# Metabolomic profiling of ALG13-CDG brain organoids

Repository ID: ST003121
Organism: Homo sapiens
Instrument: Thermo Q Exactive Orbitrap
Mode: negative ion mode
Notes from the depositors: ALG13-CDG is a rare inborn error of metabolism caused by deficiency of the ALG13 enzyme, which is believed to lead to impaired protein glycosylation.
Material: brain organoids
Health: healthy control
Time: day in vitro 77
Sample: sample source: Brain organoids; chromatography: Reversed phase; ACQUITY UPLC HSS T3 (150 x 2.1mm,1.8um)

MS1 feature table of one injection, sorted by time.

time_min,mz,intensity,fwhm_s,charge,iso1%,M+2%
15.66,145.087,1.4e7,2,-,-,-
15.66,200.093,4.0e6,21,1,10,-
15.66,210.150,7.6e5,66,-,-,-
15.70,119.035,4.9e6,11,-,-,-
15.70,99.045,3.9e6,20,1,5,-
15.70,159.066,1.1e6,32,1,8,-
15.71,133.014,8.0e6,4,-,-,-
15.71,127.077,3.8e6,39,-,-,-
15.71,129.019,2.4e6,20,1,5,-
15.72,130.944,1.2e7,14,-,-,-
15.72,186.114,1.6e6,28,-,-,-
15.79,151.040,4.7e5,58,-,-,-
15.80,119.035,4.7e6,4,-,-,-
15.80,448.004,6.1e5,23,-,-,-
15.83,426.022,6.8e6,22,-,-,-
15.83,156.075,6.3e5,22,-,-,-
15.85,78.959,5.7e5,29,-,-,-
15.86,99.082,5.9e5,33,-,-,-
15.86,166.975,5.5e5,18,-,-,-
15.87,427.026,7.9e5,20,-,-,-
15.90,130.944,1.1e7,5,-,-,-
15.90,133.014,7.3e6,8,-,-,-
15.92,116.929,1.6e7,3,-,-,-
15.93,119.035,4.8e6,14,-,-,-
15.95,121.030,8.2e6,6,-,-,-
15.96,286.238,6.8e5,41,-,-,-
15.98,121.030,1.2e7,2,-,-,-
15.99,268.119,8.0e6,20,1,14,-
16.03,111.009,1.4e6,31,-,-,-
16.04,338.988,4.2e6,19,1,7,-
16.04,360.970,5.6e5,20,-,-,-
16.07,203.033,6.6e5,13,-,-,-
16.10,184.098,7.0e5,73,-,-,-
16.11,130.944,1.2e7,9,-,-,-
16.11,133.014,7.3e6,8,-,-,-
16.15,175.061,1.3e7,20,1,7,-
16.15,132.924,3.6e6,63,-,-,-
16.15,116.921,3.3e6,53,-,-,-
16.15,170.119,2.4e6,102,-,-,-
16.15,99.926,2.1e6,18,-,-,-
16.15,181.051,5.3e5,14,-,-,-
16.20,119.035,4.3e6,6,-,-,-
16.21,133.014,6.2e6,11,-,-,-
16.23,141.017,1.6e7,11,-,-,-
16.25,130.944,1.1e7,18,-,-,-
16.25,172.098,3.5e6,28,1,8,-
16.25,180.103,4.1e5,77,-,-,-
16.26,198.114,1.3e6,85,-,-,-
16.27,121.030,1.1e7,6,-,-,-
16.29,131.071,1.5e6,36,1,7,-
16.30,116.929,1.5e7,6,-,-,-
16.33,134.895,5.9e6,2,-,-,-
16.37,194.095,8.0e5,25,-,-,-
16.40,134.895,8.7e6,2,-,-,-
16.43,264.137,5.1e5,41,-,-,-
16.44,116.929,1.2e7,2,-,-,-
16.44,134.895,1.0e7,11,-,-,-
16.45,136.892,3.2e6,28,-,-,-
16.45,116.921,2.5e6,5,-,-,-
16.46,119.035,4.8e6,9,-,-,-
16.46,133.014,4.7e6,6,-,-,-
16.48,135.895,1.3e6,27,-,-,-
16.54,153.869,4.8e5,24,-,-,-
16.55,141.017,1.2e7,7,-,-,-
16.56,130.944,1.0e7,9,-,-,-
16.56,119.035,4.1e6,3,-,-,-
16.56,270.134,1.4e6,21,-,-,-
16.58,159.103,1.0e7,9,-,-,-
16.62,134.895,7.8e6,8,-,-,-
16.62,119.035,4.0e6,2,-,-,-
16.63,158.090,5.7e5,42,-,-,-
16.65,119.035,3.9e6,4,-,-,-
16.66,141.017,1.1e7,3,-,-,-
16.69,157.087,6.3e6,45,-,-,-
16.70,100.934,4.3e6,24,-,-,-
16.73,141.017,1.1e7,9,-,-,-
16.76,116.929,1.4e7,14,-,-,-
16.76,130.944,1.1e7,8,-,-,-
16.77,141.017,1.1e7,4,-,-,-
16.77,134.895,5.5e6,20,-,-,-
16.82,116.929,1.6e7,5,-,-,-
16.82,141.017,1.2e7,2,-,-,-
16.82,133.014,5.3e6,11,-,-,-
16.82,116.921,3.2e6,25,-,-,-
16.82,369.275,5.2e5,37,-,-,-
16.83,130.944,1.1e7,2,-,-,-
16.83,155.072,7.6e6,8,-,-,-
16.88,141.017,1.1e7,5,-,-,-
16.92,119.035,4.8e6,9,-,-,-
16.93,155.072,1.0e7,9,1,9,-
16.97,141.017,1.1e7,6,-,-,-
16.97,111.082,2.5e6,26,-,-,-
17.02,155.072,9.7e6,12,-,-,-
17.02,160.106,4.9e6,28,1,4,-
17.02,241.106,8.2e5,25,-,-,-
17.03,130.944,1.2e7,19,-,-,-
17.03,141.017,1.1e7,5,-,-,-
17.03,133.014,5.0e6,13,-,-,-
17.03,132.924,3.4e6,54,-,-,-
17.03,116.921,3.3e6,11,-,-,-
17.03,205.035,1.4e6,19,-,-,-
17.05,338.988,1.7e6,20,1,7,-
17.06,119.035,4.9e6,7,-,-,-
17.06,159.030,1.2e6,35,-,-,-
17.06,360.970,4.6e5,19,-,-,-
17.09,168.103,6.0e5,49,1,12,-
17.14,141.017,1.1e7,7,-,-,-
17.14,116.921,3.0e6,8,-,-,-
17.15,133.014,4.8e6,6,-,-,-
17.17,129.056,7.6e6,6,-,-,-
17.19,100.934,4.9e6,27,-,-,-
17.21,141.017,1.0e7,4,-,-,-
17.21,119.035,4.5e6,7,-,-,-
17.22,133.014,4.8e6,3,-,-,-
17.22,258.134,4.5e5,60,-,-,-
17.24,145.087,5.2e6,9,-,-,-
17.28,145.087,6.2e6,2,-,-,-
17.28,119.035,4.4e6,3,-,-,-
17.33,100.934,5.1e6,13,-,-,-
17.33,187.098,3.7e6,70,1,9,-
17.33,133.014,5.1e6,9,-,-,-
17.33,320.047,6.8e5,16,-,-,-
17.33,356.023,5.5e5,15,-,-,-
17.36,143.108,2.6e6,37,1,9,-
17.37,141.017,1.0e7,12,-,-,-
17.37,99.926,2.1e6,74,-,-,-
17.38,145.087,1.1e7,6,-,-,-
17.38,119.035,5.1e6,6,-,-,-
17.41,171.012,5.0e5,16,-,-,-
17.44,119.035,4.3e6,5,-,-,-
17.49,100.934,5.3e6,20,-,-,-
17.49,133.014,5.0e6,6,-,-,-
17.50,145.087,1.4e7,8,-,-,-
17.53,133.014,4.6e6,4,-,-,-
17.53,146.090,1.1e6,28,-,-,-
17.56,141.017,1.0e7,6,-,-,-
17.58,144.067,3.3e6,25,1,7,-
17.58,165.019,2.6e6,20,1,9,-
17.58,286.129,1.6e6,39,1,15,-
17.67,116.921,3.3e6,30,-,-,-
17.68,133.014,5.1e6,7,-,-,-
17.68,132.924,3.5e6,26,-,-,-
17.72,303.083,7.1e6,18,1,13,2
17.72,99.926,2.2e6,18,-,-,-
17.72,325.065,1.4e6,18,1,13,-
17.72,285.072,8.9e5,18,1,11,-
17.75,170.082,4.3e6,7,-,-,-
17.75,142.124,1.5e6,117,-,-,-
17.76,130.944,1.3e7,42,-,-,-
17.76,141.017,1.2e7,9,-,-,-
17.76,133.014,5.7e6,12,-,-,-
17.76,132.924,3.8e6,23,-,-,-
17.76,116.921,3.6e6,16,-,-,-
17.77,167.035,8.0e6,4,-,-,-
17.78,129.056,8.4e6,3,-,-,-
17.82,170.082,7.6e6,5,-,-,-
17.83,99.926,2.2e6,13,-,-,-
17.90,157.051,3.2e6,23,1,7,-
17.90,139.040,1.0e6,20,1,7,-
17.91,113.061,9.6e5,26,-,-,-
17.94,168.038,1.8e6,20,-,-,-
17.95,133.014,5.1e6,4,-,-,-
17.96,170.082,1.2e7,25,1,9,-
17.97,119.035,5.0e6,12,-,-,-
18.00,116.921,3.1e6,4,-,-,-
18.03,167.035,1.4e7,5,-,-,-
18.05,141.017,1.3e7,3,-,-,-
18.06,133.014,4.6e6,3,-,-,-
18.06,116.921,3.1e6,3,-,-,-
18.09,211.059,5.2e5,25,-,-,-
18.10,175.098,4.7e6,33,1,9,-
18.10,119.035,4.5e6,3,-,-,-
18.12,141.017,1.5e7,5,-,-,-
18.13,133.014,5.1e6,6,-,-,-
18.17,128.108,6.9e5,25,-,-,-
18.18,159.066,1.9e6,27,-,-,-
18.18,274.166,1.8e6,42,-,-,-
18.20,303.192,5.7e5,48,1,16,-
18.21,141.017,1.6e7,5,-,-,-
18.21,133.014,4.9e6,4,-,-,-
18.21,132.924,3.6e6,29,-,-,-
18.21,116.921,3.3e6,13,-,-,-
18.21,169.062,5.0e5,26,-,-,-
18.22,212.075,1.5e7,113,-,-,-
18.24,103.040,4.4e6,36,-,-,-
18.26,119.035,4.8e6,6,-,-,-
18.27,116.929,1.5e7,2,-,-,-
18.31,129.056,1.4e7,12,-,-,-
18.31,119.035,4.6e6,9,-,-,-
18.31,133.014,4.6e6,2,-,-,-
18.31,167.035,3.8e6,10,-,-,-
18.31,116.921,2.9e6,4,-,-,-
18.32,141.017,1.6e7,6,-,-,-
18.32,212.075,1.3e7,4,-,-,-
18.33,505.989,1.8e6,32,1,12,-
18.35,116.929,1.6e7,4,-,-,-
18.37,212.075,1.3e7,4,-,-,-
18.38,116.921,3.2e6,15,-,-,-
18.45,154.124,4.5e5,45,-,-,-
18.51,130.944,1.3e7,12,-,-,-
18.51,119.035,4.9e6,6,-,-,-
18.51,133.014,4.8e6,12,-,-,-
18.53,212.075,1.4e7,5,-,-,-
18.53,137.024,8.2e5,23,-,-,-
18.55,139.077,4.3e5,45,-,-,-
18.55,119.035,4.8e6,13,-,-,-
18.55,133.014,4.4e6,4,-,-,-
18.58,212.075,1.4e7,8,-,-,-
18.58,130.944,1.2e7,6,-,-,-
18.58,99.045,1.1e6,59,1,6,-
18.60,240.124,9.6e5,11,-,-,-
18.63,133.014,4.8e6,4,-,-,-
18.63,132.924,3.7e6,7,-,-,-
18.63,116.921,3.3e6,10,-,-,-
18.65,171.066,6.2e6,5,1,9,-
18.65,240.124,9.1e5,10,1,16,-
18.66,127.077,2.1e6,77,1,8,-
18.69,171.066,5.7e6,15,-,-,-
18.70,133.014,4.3e6,3,-,-,-
18.74,143.071,1.5e6,36,1,8,-
18.75,132.924,3.4e6,6,-,-,-
18.76,119.035,4.6e6,4,-,-,-
18.79,133.014,4.8e6,21,-,-,-
18.79,230.140,9.6e5,22,1,11,-
18.79,195.150,4.9e5,49,-,-,-
18.95,186.114,4.9e6,29,1,10,-
18.99,210.150,3.4e6,22,-,-,-
19.01,116.921,3.8e6,16,-,-,-
19.02,328.249,6.7e5,24,1,20,-
19.03,355.259,1.2e6,25,1,19,-
19.03,401.338,8.6e5,24,1,25,-
19.03,371.291,6.2e5,24,-,-,-
19.03,415.317,4.8e5,23,-,-,-
19.03,413.302,4.3e5,24,-,-,-
19.05,116.921,4.2e6,2,-,-,-
19.05,113.022,1.3e6,83,-,-,-
19.05,284.223,9.3e5,26,-,-,-
19.05,234.135,7.3e5,175,-,-,-
19.05,99.006,5.9e5,61,-,-,-
19.05,344.243,4.6e5,25,-,-,-
19.05,211.153,4.4e5,20,-,-,-
19.05,283.239,4.1e5,25,-,-,-
19.06,185.082,1.1e6,25,-,-,-
19.06,343.259,4.9e5,24,-,-,-
19.06,385.307,4.5e5,27,-,-,-
19.08,281.223,4.7e5,34,-,-,-
19.11,181.010,7.6e5,37,-,-,-
19.11,143.021,5.1e5,96,-,-,-
19.12,263.012,7.6e5,32,-,-,-
19.17,223.020,6.3e6,60,-,-,-
19.17,295.202,9.7e5,23,1,17,-
19.17,282.207,5.1e5,27,-,-,-
19.17,260.150,4.3e5,33,-,-,-
19.18,100.934,8.0e6,86,-,-,-
19.22,297.254,4.1e5,25,-,-,-
19.22,342.043,4.0e6,20,1,11,-
19.22,99.926,3.4e6,175,-,-,-
19.23,132.924,5.1e6,28,-,-,-
19.23,129.092,7.1e5,25,-,-,-
19.24,302.051,3.2e6,20,1,12,-
19.25,345.275,6.2e5,26,-,-,-
19.25,240.051,5.3e5,20,-,-,-
19.25,110.025,4.6e5,20,-,-,-
19.25,424.047,4.4e5,20,-,-,-
19.25,364.025,4.1e5,20,-,-,-
19.26,357.275,9.8e5,26,-,-,-
19.28,368.153,3.0e6,24,1,13,-
19.33,201.026,1.4e7,26,1,7,14
19.33,283.028,4.7e6,24,1,9,12
19.33,305.023,2.0e6,34,1,11,-
19.33,229.057,5.7e5,24,-,-,-
19.33,224.023,4.6e5,43,-,-,-
19.33,291.007,4.2e5,36,-,-,-
19.34,299.006,2.7e6,27,-,-,-
19.34,202.026,1.7e6,24,1,16,-
19.34,251.015,4.6e5,53,-,-,-
19.35,365.031,1.1e6,20,-,-,-
19.36,116.921,5.4e6,82,1,7,15
19.36,117.919,1.4e6,198,-,-,-
19.36,187.010,1.2e6,21,1,11,-
19.36,128.950,1.1e6,156,-,-,-
19.36,209.004,7.9e5,53,-,-,-
19.36,300.127,4.4e5,68,-,-,-
19.37,132.924,5.6e6,16,-,-,-
19.37,127.001,4.7e6,103,-,-,-
19.37,117.929,3.3e6,207,-,-,-
19.37,131.944,2.4e6,502,-,-,-
19.37,156.991,1.3e6,55,-,-,-
19.37,236.992,6.9e5,25,-,-,-
19.37,269.013,6.6e5,24,-,-,-
19.38,217.003,1.2e7,36,1,6,-
19.38,100.934,8.8e6,15,-,-,-
19.38,142.020,2.4e6,105,-,-,-
19.38,113.926,2.3e6,235,-,-,-
19.38,169.048,1.4e6,107,-,-,-
19.38,197.043,6.3e5,97,-,-,-
19.40,381.009,8.1e5,21,-,-,-
19.41,240.122,4.2e5,44,-,-,-
19.42,169.012,1.8e6,96,-,-,-
19.42,189.008,1.1e6,35,-,-,-
19.42,316.978,1.0e6,43,-,-,-
19.46,202.988,9.6e5,27,-,-,-
19.46,174.993,4.1e5,34,-,-,-
19.47,119.035,5.2e6,123,-,-,-
19.48,257.151,6.6e5,30,-,-,-
19.48,147.030,5.6e5,3,-,-,-
19.51,235.974,3.1e6,83,-,-,-
19.51,244.155,2.7e6,25,1,13,-
19.51,183.028,5.9e5,92,-,-,-
19.51,147.030,5.8e5,2,-,-,-
19.51,208.950,5.6e5,58,-,-,-
19.52,185.043,1.3e6,96,-,-,-
19.52,317.976,1.1e6,65,-,-,-
19.53,236.971,2.5e6,88,-,-,-
19.54,133.924,6.4e5,118,-,-,-
19.55,155.002,3.5e6,180,-,-,-
19.57,213.964,1.0e6,13,-,-,-
19.57,260.186,7.5e5,55,-,-,-
19.58,141.092,1.1e7,24,-,-,-
19.58,132.924,5.4e6,9,-,-,-
19.58,147.030,7.1e5,5,-,-,-
19.60,99.082,1.3e6,26,-,-,-
19.61,238.108,1.7e6,19,1,13,-
19.62,203.129,1.7e6,71,-,-,-
19.66,171.066,1.6e6,28,-,-,-
19.66,163.040,1.3e6,28,-,-,-
19.66,101.934,1.1e6,166,-,-,-
19.67,147.030,7.3e5,5,-,-,-
19.70,234.976,6.1e6,91,1,7,-
19.70,239.090,1.0e6,21,-,-,-
19.70,147.030,9.0e5,3,-,-,-
19.72,157.087,1.0e7,25,1,9,-
19.72,132.924,5.2e6,16,-,-,-
19.73,221.139,1.2e6,64,-,-,-
19.77,147.030,8.6e5,3,-,-,-
19.78,579.028,1.3e6,15,1,19,-
19.80,141.092,1.5e7,16,-,-,-
19.80,212.093,5.6e5,137,-,-,-
19.81,199.098,6.1e5,27,-,-,-
19.83,147.030,8.9e5,5,-,-,-
19.88,209.080,5.4e5,16,-,-,-
19.88,258.171,4.7e5,36,-,-,-
19.88,188.101,4.3e5,20,-,-,-
19.90,272.187,7.9e5,38,-,-,-
19.91,187.098,4.4e6,22,-,-,-
19.93,147.030,8.8e5,4,-,-,-
19.94,87.009,8.6e6,156,1,4,-
19.97,198.114,1.7e6,32,1,10,-
19.97,254.103,6.1e5,20,-,-,-
20.03,113.097,1.3e7,6,1,8,-
20.03,147.030,9.9e5,5,-,-,-
20.03,289.185,4.3e5,79,-,-,-
20.04,200.166,6.9e5,99,-,-,-
20.05,212.075,1.6e7,39,-,-,-
20.05,158.119,7.9e6,116,1,8,-
20.05,132.924,5.5e6,21,-,-,-
20.05,214.181,3.0e6,119,-,-,-
20.05,228.160,2.8e6,72,1,13,-
20.05,195.100,2.5e6,19,1,11,-
20.05,202.109,2.4e6,163,-,-,-
20.05,209.067,2.3e6,41,-,-,-
20.05,222.150,1.2e6,33,1,15,-
20.05,114.093,1.1e6,62,-,-,-
20.05,145.062,5.8e5,89,-,-,-
20.05,242.176,4.2e5,52,-,-,-
20.06,302.197,4.6e5,64,-,-,-
20.08,108.996,8.3e5,30,-,-,-
20.11,113.097,1.4e7,16,-,-,-
20.14,287.242,4.2e5,40,-,-,-
20.16,274.166,2.7e6,31,1,15,-
20.16,185.130,6.1e5,28,-,-,-
20.17,286.238,2.4e6,41,-,-,-
20.17,157.106,5.5e5,51,-,-,-
20.18,186.114,4.4e6,21,1,10,-
20.20,135.045,1.2e6,19,-,-,-
20.25,169.087,2.6e6,35,1,11,-
20.25,184.098,2.0e6,27,1,10,-
20.25,125.097,1.7e6,34,-,-,-
20.25,72.993,4.6e5,144,-,-,-
20.25,110.976,4.4e5,92,-,-,-
20.27,337.285,6.5e5,32,-,-,-
20.28,147.020,8.4e5,568,-,-,-
20.29,171.103,3.8e6,21,-,-,-
20.29,270.207,6.4e5,68,-,-,-
20.29,270.091,5.1e5,125,-,-,-
20.29,270.134,5.0e5,54,-,-,-
20.31,147.030,1.1e6,8,-,-,-
20.32,240.124,8.6e5,91,-,-,-
20.32,397.307,4.6e5,30,1,28,-
20.33,200.129,3.8e6,20,1,12,-
20.36,214.109,1.5e6,38,-,-,-
20.36,270.088,6.7e5,122,-,-,-
20.37,147.030,1.0e6,4,-,-,-
20.40,147.030,1.1e6,4,-,-,-
20.45,298.238,5.7e5,23,1,22,-
20.47,256.228,1.8e6,20,1,16,-
20.48,142.095,2.3e6,70,-,-,-
20.49,269.088,6.1e6,138,-,-,-
20.50,173.130,6.0e5,128,-,-,-
20.50,96.960,5.0e5,112,-,-,-
